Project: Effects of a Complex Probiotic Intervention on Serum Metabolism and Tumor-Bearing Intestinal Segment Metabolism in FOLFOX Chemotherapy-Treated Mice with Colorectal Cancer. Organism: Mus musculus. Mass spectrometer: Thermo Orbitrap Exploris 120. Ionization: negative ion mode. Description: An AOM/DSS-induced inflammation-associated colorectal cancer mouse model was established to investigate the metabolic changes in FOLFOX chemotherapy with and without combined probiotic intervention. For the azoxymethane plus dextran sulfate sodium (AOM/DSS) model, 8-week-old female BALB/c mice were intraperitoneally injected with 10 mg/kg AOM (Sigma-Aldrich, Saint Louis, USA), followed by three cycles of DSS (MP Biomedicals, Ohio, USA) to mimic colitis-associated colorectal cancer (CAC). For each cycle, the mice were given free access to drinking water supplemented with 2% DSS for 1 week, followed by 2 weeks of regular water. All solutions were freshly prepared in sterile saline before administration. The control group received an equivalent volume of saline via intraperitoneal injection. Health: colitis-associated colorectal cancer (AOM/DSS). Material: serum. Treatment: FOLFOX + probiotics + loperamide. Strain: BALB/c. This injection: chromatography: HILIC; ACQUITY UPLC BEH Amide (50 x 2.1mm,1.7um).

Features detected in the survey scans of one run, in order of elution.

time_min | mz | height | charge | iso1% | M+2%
1.27 | 515.991 | 2.5e5 | - | - | -
1.27 | 692.668 | 2.4e5 | - | - | -
1.27 | 1052.344 | 2.3e5 | - | - | -
1.27 | 692.002 | 2.3e5 | - | - | -
1.27 | 551.992 | 2.3e5 | - | - | -
1.27 | 605.660 | 2.2e5 | - | - | -
1.27 | 202.108 | 2.1e5 | - | - | -
1.27 | 1020.007 | 2.0e5 | - | - | -
1.27 | 1017.009 | 2.0e5 | - | - | -
1.27 | 1012.685 | 1.9e5 | - | - | -
1.27 | 462.988 | 1.9e5 | - | - | -
1.27 | 981.008 | 1.8e5 | - | - | -
1.27 | 623.994 | 1.7e5 | - | - | -
1.27 | 1055.006 | 1.7e5 | - | - | -
1.27 | 199.001 | 1.7e5 | - | - | -
1.27 | 112.051 | 1.6e5 | - | - | -
1.27 | 1019.005 | 1.6e5 | - | - | -
1.27 | 781.006 | 1.5e5 | - | - | -
1.27 | 79.957 | 1.5e5 | - | - | -
1.27 | 980.342 | 1.5e5 | - | - | -
1.27 | 150.886 | 1.4e5 | - | - | -
1.27 | 1054.337 | 1.4e5 | - | - | -
1.27 | 331.478 | 1.4e5 | - | - | -
1.27 | 642.993 | 1.4e5 | - | - | -
1.27 | 916.012 | 1.4e5 | - | - | -
1.27 | 286.924 | 1.3e5 | - | - | -
1.27 | 767.998 | 1.3e5 | - | - | -
1.27 | 229.000 | 1.3e5 | - | - | -
1.27 | 1026.015 | 1.2e5 | - | - | -
1.27 | 1034.013 | 1.2e5 | 3 | 249 | -
1.27 | 136.862 | 1.2e5 | - | - | -
1.27 | 227.092 | 1.2e5 | - | - | -
1.27 | 1018.338 | 1.1e5 | - | - | -
1.28 | 838.003 | 1.1e6 | - | - | -
1.28 | 1015.345 | 6.0e5 | - | - | -
1.28 | 695.996 | 4.8e5 | - | - | -
1.28 | 982.673 | 3.4e5 | - | - | -
1.28 | 802.668 | 3.1e5 | - | - | -
1.28 | 1032.348 | 2.7e5 | - | - | -
1.28 | 906.253 | 1.9e5 | - | - | -
1.28 | 640.330 | 1.8e5 | - | - | -
1.28 | 781.671 | 1.7e5 | 3 | 82 | -
1.28 | 330.480 | 1.7e5 | - | - | -
1.28 | 658.664 | 1.6e5 | - | - | -
1.28 | 876.668 | 1.3e5 | - | - | -
1.29 | 257.077 | 7.2e5 | - | - | -
1.29 | 926.342 | 2.3e5 | - | - | -
1.29 | 976.682 | 1.4e5 | - | - | -
1.29 | 623.328 | 1.3e5 | - | - | -
1.29 | 184.986 | 1.3e5 | - | - | -
1.30 | 695.330 | 4.6e5 | - | - | -
1.30 | 293.054 | 4.5e5 | - | - | -
1.30 | 292.069 | 1.6e5 | - | - | -
1.30 | 1015.677 | 1.4e5 | - | - | -
1.30 | 157.027 | 1.4e5 | - | - | -
1.30 | 295.050 | 1.3e5 | - | - | -
1.30 | 1090.766 | 1.1e5 | - | - | -
1.31 | 978.679 | 3.9e5 | - | - | -
1.31 | 1033.013 | 3.6e5 | - | - | -
1.31 | 943.759 | 2.9e5 | - | - | -
1.31 | 678.328 | 1.6e5 | - | - | -
1.31 | 1185.519 | 1.4e5 | - | - | -
1.31 | 799.340 | 1.2e5 | - | - | -
1.32 | 642.327 | 1.9e5 | - | - | -
1.32 | 981.672 | 1.7e5 | - | - | -
1.32 | 942.262 | 1.2e5 | 2 | 139 | -
1.32 | 1024.017 | 1.1e5 | - | - | -
1.32 | 1107.513 | 1.0e5 | - | - | -
1.33 | 890.008 | 1.5e5 | - | - | -
1.33 | 837.752 | 1.1e5 | - | - | -
1.34 | 783.003 | 4.3e5 | - | - | -
1.34 | 920.004 | 1.6e5 | - | - | -
1.34 | 924.345 | 1.5e5 | - | - | -
1.34 | 1016.342 | 1.4e5 | - | - | -
1.34 | 189.066 | 1.4e5 | - | - | -
1.34 | 893.002 | 1.2e5 | - | - | -
1.34 | 931.507 | 9.4e4 | - | - | -
1.35 | 1035.676 | 2.5e5 | - | - | -
1.35 | 729.501 | 2.1e5 | 2 | 139 | -
1.35 | 1053.509 | 1.5e5 | - | - | -
1.35 | 1186.516 | 1.4e5 | - | - | -
1.35 | 1063.268 | 1.4e5 | - | - | -
1.35 | 1078.761 | 1.4e5 | - | - | -
1.35 | 1174.266 | 1.3e5 | - | - | -
1.35 | 781.006 | 1.2e5 | - | - | -
1.37 | 916.011 | 1.5e5 | - | - | -
1.37 | 1143.769 | 1.5e5 | - | - | -
1.37 | 729.001 | 1.5e5 | 3 | 69 | -
1.37 | 182.949 | 1.3e5 | - | - | -
1.37 | 1183.522 | 1.0e5 | - | - | -
1.37 | 889.510 | 9.4e4 | - | - | -
1.38 | 918.505 | 2.5e5 | - | - | -
1.38 | 1159.516 | 1.6e5 | - | - | -
1.38 | 1014.346 | 9.2e4 | - | - | -
1.39 | 229.047 | 7.2e5 | - | - | -
1.39 | 231.045 | 2.4e5 | - | - | -
1.39 | 1011.511 | 1.1e5 | - | - | -
1.39 | 1077.765 | 1.1e5 | - | - | -
1.39 | 1079.262 | 1.1e5 | - | - | -
1.39 | 906.754 | 1.0e5 | - | - | -
1.39 | 695.663 | 8.8e4 | - | - | -
1.41 | 891.007 | 2.1e5 | - | - | -
1.41 | 1173.765 | 1.5e5 | - | - | -
1.41 | 947.751 | 1.3e5 | - | - | -
1.42 | 87.972 | 4.7e5 | - | - | -
1.42 | 837.505 | 4.3e5 | - | - | -
1.42 | 1105.015 | 3.4e5 | - | - | -
1.42 | 945.257 | 3.1e5 | - | - | -
1.42 | 929.262 | 1.9e5 | - | - | -
1.42 | 181.036 | 1.9e5 | - | - | -
1.42 | 163.039 | 1.1e5 | - | - | -
1.42 | 313.237 | 1.1e5 | - | - | -
1.43 | 981.341 | 5.3e5 | - | - | -
1.43 | 839.001 | 4.9e5 | - | - | -
1.43 | 251.078 | 2.2e5 | - | - | -
1.43 | 916.510 | 2.1e5 | - | - | -
1.43 | 1107.012 | 1.8e5 | 2 | 73 | -
1.43 | 838.747 | 1.5e5 | - | - | -
1.43 | 804.665 | 1.1e5 | - | - | -
1.43 | 1014.260 | 8.5e4 | - | - | -
1.44 | 944.509 | 8.3e5 | 2 | 106 | -
1.44 | 1051.013 | 3.7e5 | - | - | -
1.44 | 810.538 | 2.2e5 | - | - | -
1.44 | 123.949 | 2.2e5 | - | - | -
1.44 | 125.946 | 2.1e5 | - | - | -
1.44 | 732.996 | 1.5e5 | - | - | -
1.44 | 518.278 | 1.2e5 | - | - | -
1.44 | 550.660 | 1.1e5 | - | - | -
1.44 | 170.022 | 1.1e5 | - | - | -
1.44 | 840.330 | 9.1e4 | - | - | -
1.45 | 837.005 | 5.8e5 | - | - | -
1.45 | 1014.014 | 4.0e5 | 1 | 45 | -
1.45 | 1018.674 | 2.4e5 | - | - | -
1.45 | 1106.014 | 2.4e5 | 2 | 85 | -
1.45 | 731.498 | 2.0e5 | 2 | 122 | -
1.45 | 497.299 | 1.4e5 | - | - | -
1.45 | 1172.020 | 9.1e4 | - | - | -
1.47 | 1052.678 | 5.7e5 | 1 | 29 | -
1.47 | 1016.011 | 5.4e5 | - | - | -
1.47 | 1033.679 | 3.5e5 | - | - | -
1.47 | 498.291 | 2.8e5 | - | - | -
1.47 | 1010.760 | 2.4e5 | - | - | -
1.47 | 943.343 | 2.2e5 | - | - | -
1.47 | 1103.018 | 2.1e5 | - | - | -
1.47 | 1184.520 | 1.6e5 | - | - | -
1.47 | 1186.518 | 1.4e5 | - | - | -
1.47 | 877.255 | 1.2e5 | - | - | -
1.48 | 944.758 | 3.2e5 | 1 | 95 | -
1.48 | 931.757 | 2.9e5 | - | - | -
1.48 | 1104.516 | 2.6e5 | - | - | -
1.48 | 460.318 | 2.4e5 | - | - | -
1.48 | 1009.762 | 1.8e5 | - | - | -
1.48 | 1063.764 | 1.8e5 | - | - | -
1.48 | 1132.515 | 1.3e5 | - | - | -
1.48 | 901.552 | 1.3e5 | - | - | -
1.48 | 551.327 | 1.3e5 | - | - | -
1.48 | 982.338 | 1.3e5 | - | - | -
1.48 | 1030.351 | 1.1e5 | - | - | -
1.48 | 362.204 | 9.0e4 | - | - | -
1.49 | 840.000 | 6.5e5 | - | - | -
1.49 | 809.535 | 4.6e5 | - | - | -
1.49 | 496.295 | 4.1e5 | - | - | -
1.49 | 1018.008 | 3.5e5 | - | - | -
1.49 | 978.013 | 3.4e5 | - | - | -
1.49 | 871.341 | 2.6e5 | - | - | -
1.49 | 917.009 | 2.3e5 | - | - | -
1.49 | 1172.766 | 2.3e5 | - | - | -
1.49 | 928.339 | 2.3e5 | - | - | -
1.49 | 904.757 | 2.1e5 | - | - | -
1.49 | 891.506 | 2.0e5 | - | - | -
1.49 | 1158.519 | 2.0e5 | - | - | -
1.49 | 1064.762 | 2.0e5 | 1 | 85 | -
1.49 | 865.596 | 1.4e5 | - | - | -
1.49 | 782.005 | 1.3e5 | 2 | 102 | -
1.50 | 1051.346 | 5.8e5 | - | - | -
1.50 | 942.511 | 4.1e5 | - | - | -
1.50 | 918.008 | 2.6e5 | - | - | -
1.50 | 933.256 | 2.2e5 | - | - | -
1.50 | 1019.339 | 2.1e5 | - | - | -
1.50 | 929.760 | 2.0e5 | 2 | 168 | -
1.50 | 1145.765 | 1.9e5 | 2 | 100 | -
1.50 | 915.514 | 1.9e5 | - | - | -
1.50 | 1157.020 | 1.8e5 | - | - | -
1.50 | 1081.010 | 1.6e5 | - | - | -
1.50 | 1147.266 | 1.6e5 | - | - | -
1.50 | 1090.767 | 1.5e5 | - | - | -
1.50 | 948.502 | 1.5e5 | 2 | 79 | -
1.50 | 1025.511 | 1.5e5 | - | - | -
1.50 | 1118.268 | 1.4e5 | - | - | -
1.50 | 730.666 | 1.4e5 | - | - | -
1.50 | 866.598 | 1.4e5 | - | - | -
1.50 | 660.660 | 1.2e5 | - | - | -
1.50 | 1036.012 | 9.2e4 | - | - | -
1.51 | 140.010 | 1.0e6 | - | - | -
1.51 | 837.566 | 9.1e5 | 1 | 55 | -
1.51 | 943.510 | 7.2e5 | - | - | -
1.51 | 196.047 | 6.9e5 | - | - | -
1.51 | 1016.677 | 4.7e5 | - | - | -
1.51 | 784.002 | 3.0e5 | 3 | 109 | -
1.51 | 1077.016 | 2.4e5 | - | - | -
1.51 | 785.500 | 1.8e5 | - | - | -
1.51 | 494.279 | 1.7e5 | - | - | -
1.51 | 220.031 | 1.7e5 | - | - | -
1.51 | 899.554 | 1.7e5 | - | - | -
1.51 | 1092.266 | 1.6e5 | - | - | -
1.51 | 1066.262 | 1.5e5 | 2 | 96 | -
1.51 | 820.336 | 1.4e5 | - | - | -
1.51 | 870.626 | 1.3e5 | - | - | -
1.51 | 941.013 | 1.3e5 | - | - | -
1.51 | 999.637 | 1.2e5 | - | - | -
1.51 | 1187.516 | 1.1e5 | - | - | -
1.51 | 1132.016 | 1.1e5 | - | - | -
1.52 | 158.033 | 1.4e6 | - | - | -
1.52 | 947.004 | 4.7e5 | - | - | -
1.52 | 782.338 | 2.5e5 | - | - | -
1.52 | 1158.019 | 2.3e5 | 1 | 88 | -
1.52 | 979.676 | 2.2e5 | - | - | -
1.52 | 1031.017 | 2.2e5 | - | - | -
1.52 | 1184.021 | 2.1e5 | - | - | -
1.52 | 868.615 | 2.1e5 | - | - | -
1.52 | 786.997 | 2.0e5 | - | - | -
1.52 | 1105.515 | 1.9e5 | - | - | -
1.52 | 1064.265 | 1.9e5 | - | - | -
1.52 | 942.677 | 1.7e5 | - | - | -
1.52 | 93.511 | 1.7e5 | - | - | -
1.52 | 813.567 | 1.7e5 | - | - | -
1.52 | 838.253 | 1.6e5 | - | - | -
1.52 | 1013.759 | 1.5e5 | - | - | -
1.52 | 983.006 | 1.4e5 | 3 | 163 | -
1.52 | 837.258 | 1.4e5 | - | - | -
1.52 | 732.496 | 1.3e5 | - | - | -
1.52 | 1075.517 | 1.1e5 | - | - | -
1.52 | 821.001 | 1.1e5 | - | - | -
1.52 | 301.042 | 1.0e5 | - | - | -
1.53 | 311.222 | 1.1e6 | 1 | 18 | -
1.53 | 945.507 | 7.7e5 | 1 | 71 | -
1.53 | 1050.681 | 5.8e5 | - | - | -
1.53 | 942.012 | 4.7e5 | - | - | -
1.53 | 1014.681 | 4.1e5 | - | - | -
1.53 | 1078.013 | 2.8e5 | - | - | -
1.53 | 1005.684 | 2.6e5 | 1 | 69 | 56
1.53 | 1048.018 | 2.3e5 | - | - | -
1.53 | 1012.014 | 2.3e5 | - | - | -
1.53 | 1171.768 | 2.3e5 | - | - | -
1.53 | 928.761 | 1.7e5 | - | - | -
1.53 | 731.331 | 1.6e5 | - | - | -
1.53 | 931.510 | 1.4e5 | - | - | -
1.54 | 944.258 | 2.9e5 | - | - | -
1.54 | 157.047 | 2.7e5 | - | - | -
1.54 | 730.499 | 2.4e5 | - | - | -
1.54 | 1091.268 | 1.6e5 | 2 | 104 | -
1.54 | 876.756 | 1.0e5 | - | - | -
1.55 | 94.183 | 5.1e5 | - | - | -
1.55 | 1054.009 | 5.0e5 | - | - | -
1.55 | 948.003 | 2.9e5 | - | - | -
1.55 | 1048.685 | 2.7e5 | - | - | -
1.55 | 917.507 | 2.7e5 | - | - | -
1.55 | 131.071 | 2.1e5 | - | - | -
1.55 | 1170.771 | 1.9e5 | - | - | -
1.55 | 1133.016 | 1.4e5 | - | - | -
1.55 | 164.057 | 1.3e5 | - | - | -
1.55 | 873.651 | 1.3e5 | - | - | -
1.55 | 200.032 | 1.2e5 | - | - | -
1.56 | 980.010 | 5.9e5 | - | - | -
1.56 | 1017.342 | 4.6e5 | - | - | -
1.56 | 982.007 | 4.0e5 | - | - | -
1.56 | 931.258 | 3.4e5 | 1 | 71 | -
1.56 | 944.675 | 3.0e5 | - | - | -
1.56 | 1035.011 | 3.0e5 | - | - | -
1.56 | 927.007 | 2.3e5 | - | - | -
1.56 | 1144.269 | 2.1e5 | 1 | 89 | -
1.56 | 1106.515 | 1.7e5 | - | - | -
1.56 | 497.658 | 1.6e5 | - | - | -
1.56 | 861.659 | 1.5e5 | - | - | -
1.56 | 434.303 | 1.3e5 | - | - | -
1.56 | 979.012 | 1.2e5 | - | - | -
1.56 | 1169.277 | 1.1e5 | - | - | -
1.58 | 851.648 | 9.0e5 | 1 | 20 | -
1.58 | 838.503 | 3.9e5 | - | - | -
1.58 | 1011.759 | 2.7e5 | 2 | 98 | -
1.58 | 784.501 | 2.5e5 | - | - | -
1.58 | 470.279 | 2.4e5 | - | - | -
1.58 | 835.507 | 2.2e5 | - | - | -
1.58 | 892.004 | 1.9e5 | - | - | -
1.58 | 1103.518 | 1.5e5 | - | - | -
1.58 | 94.405 | 1.3e5 | - | - | -
1.58 | 924.345 | 1.2e5 | - | - | -
1.58 | 963.008 | 1.0e5 | - | - | -
1.59 | 305.053 | 5.2e5 | - | - | -
1.59 | 907.601 | 3.3e5 | 1 | 41 | -
1.59 | 94.294 | 2.7e5 | - | - | -
1.59 | 921.573 | 2.7e5 | - | - | -
1.59 | 906.604 | 2.4e5 | - | - | -
1.59 | 1171.269 | 2.3e5 | 1 | 91 | 91
1.59 | 904.257 | 2.2e5 | - | - | -
1.59 | 905.256 | 2.1e5 | 3 | 192 | -
1.59 | 946.672 | 2.0e5 | - | - | -
1.59 | 1051.512 | 1.9e5 | - | - | -
1.59 | 1050.348 | 1.9e5 | - | - | -
1.59 | 1170.271 | 1.9e5 | - | - | -
1.59 | 1076.516 | 1.7e5 | - | - | -
1.59 | 307.050 | 1.7e5 | - | - | -
1.59 | 1077.763 | 1.2e5 | - | - | -
1.59 | 919.560 | 1.0e5 | - | - | -
1.60 | 944.009 | 1.1e6 | - | - | -
1.60 | 1052.012 | 8.0e5 | 1 | 57 | -
1.60 | 94.183 | 5.8e5 | - | - | -
1.60 | 874.665 | 5.7e5 | - | - | -
1.60 | 947.504 | 3.4e5 | - | - | -
1.60 | 1077.515 | 2.6e5 | - | - | -
1.60 | 945.341 | 2.3e5 | - | - | -
1.60 | 943.260 | 2.2e5 | - | - | -
1.60 | 903.259 | 2.2e5 | 3 | 94 | -
1.60 | 472.276 | 1.8e5 | - | - | -
1.60 | 795.639 | 1.5e5 | - | - | -
1.60 | 1090.268 | 1.2e5 | - | - | -
1.60 | 623.993 | 1.2e5 | - | - | -
1.60 | 660.659 | 1.2e5 | - | - | -
1.61 | 1078.514 | 2.9e5 | 2 | 107 | -
1.61 | 1012.759 | 2.5e5 | - | - | -
1.61 | 836.629 | 2.4e5 | 1 | 47 | -
1.61 | 1036.341 | 2.1e5 | - | - | -
1.61 | 923.573 | 2.0e5 | - | - | -
1.61 | 1146.765 | 1.6e5 | - | - | -
1.61 | 678.328 | 1.5e5 | - | - | -
1.61 | 1186.019 | 1.5e5 | - | - | -
1.61 | 94.070 | 1.4e5 | - | - | -
1.61 | 1023.515 | 1.3e5 | - | - | -
1.61 | 301.981 | 1.2e5 | - | - | -
1.61 | 813.484 | 1.1e5 | - | - | -
1.61 | 1049.516 | 9.8e4 | - | - | -
1.62 | 930.759 | 3.4e5 | - | - | -
1.62 | 932.755 | 2.3e5 | 1 | 59 | -
1.62 | 516.656 | 1.5e5 | - | - | -
1.62 | 869.674 | 1.4e5 | - | - | -
1.63 | 946.006 | 8.3e5 | - | - | -
1.63 | 1010.263 | 2.8e5 | 1 | 99 | -
1.63 | 903.757 | 2.2e5 | - | - | -
1.63 | 1015.677 | 1.6e5 | - | - | -
1.63 | 932.004 | 1.5e5 | - | - | -
1.64 | 1104.016 | 2.4e5 | - | - | -
1.64 | 783.503 | 2.4e5 | - | - | -
1.64 | 890.506 | 2.0e5 | - | - | -
1.64 | 1065.263 | 2.0e5 | - | - | -
1.64 | 317.224 | 1.9e5 | - | - | -
1.64 | 799.507 | 1.4e5 | - | - | -
1.64 | 1034.012 | 1.1e5 | - | - | -
1.65 | 943.011 | 6.3e5 | - | - | -
1.65 | 1055.340 | 1.9e5 | - | - | -
1.66 | 222.026 | 4.6e5 | - | - | -
1.66 | 315.208 | 2.1e5 | - | - | -
1.67 | 202.108 | 1.4e6 | - | - | -
1.67 | 579.388 | 1.4e6 | - | - | -
1.67 | 514.283 | 1.1e6 | - | - | -
1.67 | 71.014 | 1.0e6 | - | - | -
1.67 | 117.055 | 8.4e5 | - | - | -
1.67 | 85.063 | 7.0e5 | - | - | -
1.67 | 273.170 | 5.8e5 | - | - | -
1.67 | 149.045 | 5.0e5 | - | - | -
1.67 | 85.174 | 3.2e5 | - | - | -
1.67 | 84.839 | 3.2e5 | - | - | -
1.69 | 128.035 | 2.0e6 | - | - | -
1.69 | 779.581 | 2.0e6 | 1 | 54 | 45
1.69 | 789.566 | 1.9e6 | 1 | 78 | -
1.69 | 167.020 | 1.8e6 | - | - | -
1.69 | 204.066 | 1.7e6 | - | - | -
1.69 | 833.629 | 1.6e6 | 1 | 48 | 54
1.69 | 777.565 | 1.2e6 | 1 | 51 | -
1.69 | 715.571 | 9.5e5 | 1 | 52 | -
1.69 | 839.498 | 8.3e5 | 1 | 29 | 65
1.69 | 303.011 | 6.4e5 | - | - | -
1.69 | 443.255 | 5.5e5 | - | - | -
1.69 | 807.612 | 5.5e5 | - | - | -
1.69 | 99.045 | 5.1e5 | - | - | -
1.69 | 145.050 | 5.1e5 | - | - | -
1.69 | 85.285 | 4.7e5 | - | - | -
1.69 | 797.650 | 4.6e5 | 1 | 45 | -
1.69 | 713.556 | 4.5e5 | - | - | -
1.69 | 824.516 | 4.2e5 | - | - | -
1.69 | 163.840 | 4.2e5 | - | - | -
1.69 | 217.029 | 4.2e5 | - | - | -
1.69 | 287.089 | 4.1e5 | - | - | -
1.69 | 655.424 | 4.1e5 | - | - | -
1.69 | 815.582 | 4.0e5 | - | - | -
1.69 | 119.034 | 3.8e5 | - | - | -
1.69 | 144.045 | 3.8e5 | - | - | -
1.69 | 137.986 | 3.5e5 | - | - | -
1.69 | 93.959 | 3.4e5 | - | - | -
1.69 | 831.614 | 3.4e5 | 1 | 44 | -
1.69 | 116.035 | 3.3e5 | - | - | -
1.69 | 105.019 | 3.2e5 | - | - | -
1.69 | 197.021 | 3.2e5 | - | - | -
1.69 | 787.552 | 2.6e5 | - | - | -
1.69 | 821.508 | 2.6e5 | - | - | -
1.69 | 208.028 | 2.3e5 | - | - | -
1.69 | 309.206 | 2.3e5 | - | - | -
1.69 | 922.579 | 2.0e5 | - | - | -
1.69 | 291.209 | 1.7e5 | - | - | -
1.70 | 883.529 | 2.0e6 | 1 | 49 | -
1.70 | 250.107 | 1.6e6 | - | - | -
